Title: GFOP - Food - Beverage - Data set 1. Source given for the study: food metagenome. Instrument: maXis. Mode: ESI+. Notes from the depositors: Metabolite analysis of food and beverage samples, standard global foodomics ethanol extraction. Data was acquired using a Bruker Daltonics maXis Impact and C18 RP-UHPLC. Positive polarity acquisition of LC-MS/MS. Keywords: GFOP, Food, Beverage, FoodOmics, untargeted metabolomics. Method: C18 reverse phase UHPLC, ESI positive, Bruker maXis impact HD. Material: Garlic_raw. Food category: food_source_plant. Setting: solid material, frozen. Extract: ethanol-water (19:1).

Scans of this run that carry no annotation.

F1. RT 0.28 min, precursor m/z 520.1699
178.054 / 1000 | 88.041 / 311
137.015 / 133 | 161.027 / 107
120.012 / 94 | 179.057 / 84
180.051 / 45 | 132.049 / 28
136.007 / 23 | 91.023 / 17
89.045 / 13

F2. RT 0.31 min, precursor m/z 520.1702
178.054 / 1000 | 88.041 / 347
137.015 / 162 | 161.028 / 127
120.012 / 101 | 179.059 / 85
180.053 / 39 | 132.049 / 32
214.071 / 28 | 139.012 / 18
136.007 / 17 | 163.044 / 15
232.084 / 13 | 121.014 / 12

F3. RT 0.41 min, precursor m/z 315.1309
183.114 / 1000 | 168.103 / 359
276.078 / 317 | 209.094 / 217
227.103 / 182 | 122.098 / 156
166.087 / 137 | 156.092 / 130
212.093 / 130 | 70.067 / 117
150.092 / 114 | 114.105 / 99
140.106 / 87 | 169.102 / 86

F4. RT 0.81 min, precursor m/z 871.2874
291.102 / 1000 | 162.059 / 161
145.032 / 156 | 292.105 / 141
293.100 / 57 | 274.075 / 22
228.069 / 18 | 163.062 / 12
130.051 / 11 | 146.036 / 11

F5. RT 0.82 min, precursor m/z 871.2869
291.102 / 1000 | 145.033 / 167
162.059 / 162 | 292.105 / 136
293.100 / 50 | 274.075 / 28
228.070 / 20 | 146.036 / 13
163.063 / 10

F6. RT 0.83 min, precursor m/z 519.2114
145.033 / 1000 | 291.101 / 555
162.058 / 355 | 130.051 / 92
228.070 / 92 | 292.108 / 77
146.036 / 77 | 274.072 / 68
147.033 / 46 | 293.098 / 37
84.045 / 37

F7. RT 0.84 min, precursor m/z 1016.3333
291.102 / 1000 | 292.106 / 152
162.059 / 119 | 293.099 / 64
145.032 / 62 | 313.082 / 26

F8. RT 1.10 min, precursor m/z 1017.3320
291.102 / 1000 | 292.104 / 133
162.059 / 128 | 293.101 / 48
145.033 / 45 | 581.201 / 13
163.063 / 10

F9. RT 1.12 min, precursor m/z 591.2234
291.102 / 1000 | 145.033 / 730
162.059 / 718 | 292.105 / 154
274.076 / 89 | 228.068 / 82
130.049 / 55 | 163.065 / 52
293.102 / 52 | 146.032 / 48
147.030 / 40 | 116.054 / 35
170.083 / 27 | 164.057 / 22

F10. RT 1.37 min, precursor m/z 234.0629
118.999 / 1000 | 103.977 / 472
75.027 / 158 | 73.013 / 152
102.969 / 133 | 116.054 / 88
120.991 / 51 | 162.059 / 37
120.001 / 35

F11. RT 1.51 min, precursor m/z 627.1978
624.033 / 1000 | 351.086 / 497
625.036 / 193 | 542.013 / 103
623.038 / 84 | 333.075 / 67
352.093 / 56 | 240.056 / 49
457.996 / 45 | 477.985 / 43
413.965 / 42 | 305.086 / 41
395.977 / 41

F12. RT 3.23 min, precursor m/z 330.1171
241.110 / 1000 | 131.051 / 149
242.112 / 126 | 273.103 / 115
107.049 / 84 | 185.097 / 73
103.057 / 59 | 93.059 / 51
149.062 / 40 | 243.114 / 37
98.059 / 35 | 239.103 / 34
228.118 / 33 | 180.069 / 28

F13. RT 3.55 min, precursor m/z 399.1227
267.098 / 1000 | 221.093 / 313
223.106 / 292 | 182.083 / 214
268.104 / 130 | 222.104 / 120
160.075 / 107 | 177.103 / 96
176.095 / 95 | 247.105 / 91
263.103 / 81 | 178.108 / 69
136.076 / 68 | 254.087 / 63

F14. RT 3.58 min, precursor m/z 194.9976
113.043 / 1000 | 112.035 / 529
97.011 / 289 | 111.027 / 202
145.015 / 179 | 194.997 / 174
99.027 / 125 | 116.983 / 97
104.984 / 95 | 130.046 / 84
79.057 / 82 | 114.046 / 70
77.007 / 47 | 130.997 / 39

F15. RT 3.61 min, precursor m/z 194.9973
113.043 / 1000 | 93.059 / 654
112.035 / 462 | 111.026 / 349
97.012 / 292 | 104.984 / 175
107.051 / 86 | 79.057 / 85
131.054 / 76 | 92.052 / 75
99.027 / 75 | 135.047 / 68
116.981 / 67 | 194.998 / 67

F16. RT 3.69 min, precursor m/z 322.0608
102.968 / 1000 | 111.027 / 297
73.012 / 204 | 103.975 / 161
104.983 / 84 | 126.055 / 71
104.964 / 65 | 99.026 / 55
79.058 / 45 | 80.052 / 45
67.056 / 38 | 145.017 / 31
97.011 / 24 | 112.032 / 23

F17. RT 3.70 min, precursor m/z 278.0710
102.968 / 1000 | 103.975 / 229
111.026 / 218 | 104.965 / 202
131.041 / 149 | 73.012 / 134
174.093 / 105 | 67.057 / 57
202.087 / 51 | 79.054 / 49
146.058 / 46

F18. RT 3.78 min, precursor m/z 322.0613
102.968 / 1000 | 111.027 / 298
103.976 / 218 | 126.056 / 185
73.013 / 113 | 104.964 / 87
80.051 / 73 | 145.014 / 51
67.056 / 45 | 99.027 / 39
79.056 / 38 | 112.031 / 26
108.045 / 24 | 127.058 / 16

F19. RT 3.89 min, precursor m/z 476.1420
102.968 / 1000 | 111.028 / 579
404.142 / 198 | 103.974 / 127
175.102 / 125 | 145.013 / 125
180.086 / 121 | 386.124 / 104
73.012 / 91 | 104.963 / 84
79.056 / 73 | 238.991 / 71
371.158 / 70 | 405.140 / 58

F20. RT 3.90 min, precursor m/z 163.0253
73.012 / 1000 | 119.902 / 916
137.912 / 353 | 151.893 / 162
72.006 / 155 | 102.968 / 139
104.984 / 137 | 155.921 / 107
121.899 / 88 | 139.907 / 78
86.993 / 78 | 70.998 / 69
61.012 / 47 | 80.951 / 47

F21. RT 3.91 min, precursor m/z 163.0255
73.013 / 1000 | 119.902 / 685
137.913 / 271 | 70.996 / 141
155.923 / 136 | 121.898 / 122
151.892 / 104 | 102.969 / 99
104.984 / 89 | 86.992 / 76
79.055 / 64 | 74.016 / 53
123.896 / 50 | 80.948 / 50

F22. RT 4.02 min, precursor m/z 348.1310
244.101 / 1000 | 198.060 / 979
152.053 / 586 | 212.075 / 294
140.071 / 275 | 166.069 / 242
170.028 / 205 | 128.054 / 197
199.061 / 142 | 170.064 / 133
126.039 / 117 | 245.104 / 89
94.069 / 89 | 153.057 / 86

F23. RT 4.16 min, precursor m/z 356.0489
136.955 / 1000 | 73.013 / 305
103.975 / 206 | 102.968 / 171
137.964 / 112 | 138.952 / 111
179.002 / 93 | 104.984 / 81
192.015 / 53 | 209.105 / 50
229.028 / 46 | 210.024 / 41
114.056 / 35 | 207.069 / 35

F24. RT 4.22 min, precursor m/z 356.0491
136.956 / 1000 | 73.013 / 182
103.977 / 182 | 179.003 / 178
137.962 / 131 | 102.969 / 122
138.950 / 112 | 210.028 / 63
104.983 / 61 | 192.016 / 36
114.056 / 31 | 160.044 / 31
114.037 / 20 | 181.000 / 15

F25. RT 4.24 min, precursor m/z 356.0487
136.956 / 1000 | 103.976 / 265
102.968 / 156 | 179.004 / 156
73.012 / 138 | 137.963 / 123
138.952 / 92 | 210.027 / 84
114.054 / 75 | 104.983 / 58
192.015 / 46 | 160.042 / 38
315.115 / 37 | 114.040 / 27

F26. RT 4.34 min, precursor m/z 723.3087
723.308 / 1000 | 585.134 / 443
271.207 / 174 | 253.196 / 122
423.079 / 109 | 586.141 / 100
426.121 / 91 | 363.061 / 82
543.126 / 69 | 415.319 / 62
525.110 / 54 | 381.072 / 53
263.062 / 51 | 433.332 / 51

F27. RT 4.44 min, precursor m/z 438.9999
230.995 / 1000 | 110.988 / 275
126.011 / 162 | 232.991 / 121
111.996 / 102 | 231.997 / 85
142.960 / 67 | 85.981 / 62
158.993 / 54 | 189.956 / 36
102.969 / 20 | 118.997 / 11
111.027 / 11 | 144.022 / 11

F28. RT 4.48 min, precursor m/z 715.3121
715.311 / 1000 | 585.134 / 575
255.210 / 309 | 423.081 / 165
263.063 / 134 | 586.139 / 120
426.122 / 116 | 543.124 / 78
399.324 / 78 | 256.216 / 73
344.088 / 73 | 273.223 / 71
115.075 / 67 | 381.074 / 61

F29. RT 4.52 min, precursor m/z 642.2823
585.132 / 1000 | 642.282 / 768
255.210 / 538 | 552.249 / 413
552.753 / 241 | 586.138 / 203
633.279 / 199 | 423.082 / 197
399.327 / 168 | 363.062 / 167
543.123 / 156 | 353.090 / 144
279.042 / 142 | 145.050 / 137

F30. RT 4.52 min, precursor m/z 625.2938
622.029 / 1000 | 623.032 / 271
540.006 / 134 | 558.018 / 54
477.988 / 52 | 393.971 / 29
475.994 / 29 | 455.988 / 24
415.972 / 20 | 541.010 / 18
413.976 / 16 | 331.953 / 15
472.213 / 14 | 351.961 / 11
